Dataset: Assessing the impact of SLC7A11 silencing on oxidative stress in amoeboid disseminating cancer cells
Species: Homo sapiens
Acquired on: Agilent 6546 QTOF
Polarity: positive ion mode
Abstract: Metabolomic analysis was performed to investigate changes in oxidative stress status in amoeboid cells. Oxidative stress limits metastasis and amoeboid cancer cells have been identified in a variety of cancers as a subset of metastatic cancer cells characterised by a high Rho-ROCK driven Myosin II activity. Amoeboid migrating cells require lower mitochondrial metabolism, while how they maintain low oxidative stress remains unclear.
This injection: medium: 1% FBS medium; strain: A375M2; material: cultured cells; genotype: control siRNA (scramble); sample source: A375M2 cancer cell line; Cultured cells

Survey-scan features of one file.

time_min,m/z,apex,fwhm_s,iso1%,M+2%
4.34,182.963,1.0e4,7,-,-
4.34,160.133,1.0e4,4,-,-
4.34,433.928,8.9e3,6,-,-
4.34,389.048,8.3e3,4,-,-
4.34,160.981,6.7e3,7,-,-
4.34,198.962,6.7e3,15,-,-
4.34,439.945,6.2e3,6,-,-
4.34,373.986,6.2e3,5,-,-
4.34,375.976,5.0e3,5,-,-
4.34,154.035,5.0e3,5,-,-
4.34,609.889,4.9e3,5,-,-
4.34,256.996,4.7e3,4,-,-
4.34,587.909,4.5e3,11,-,-
4.36,254.998,2.1e4,5,-,-
4.36,218.939,2.1e4,35,-,-
4.36,209.128,1.9e4,5,-,-
4.36,145.049,1.7e4,5,-,-
4.36,167.018,1.6e4,5,-,-
4.36,281.123,1.6e4,4,-,-
4.36,134.044,1.4e4,4,-,-
4.36,100.010,1.3e4,5,-,-
4.36,340.269,1.3e4,4,-,-
4.36,211.008,9.3e3,6,-,-
4.36,109.991,8.8e3,5,-,-
4.36,214.010,7.7e3,5,-,-
4.36,235.118,7.5e3,5,-,-
4.36,316.940,7.3e3,5,-,-
4.36,214.002,7.0e3,6,-,-
4.36,314.035,6.7e3,4,-,-
4.36,241.079,6.7e3,4,-,-
4.36,252.965,6.3e3,4,-,-
4.36,331.930,6.3e3,7,-,-
4.36,351.994,5.9e3,4,-,-
4.36,565.925,5.4e3,6,-,-
4.37,271.212,2.4e4,5,-,-
4.37,144.101,1.6e4,5,-,-
4.37,314.950,1.4e4,8,26,21
4.37,292.957,1.2e4,6,-,-
4.37,176.946,1.1e4,6,-,-
4.37,139.023,1.1e4,6,-,-
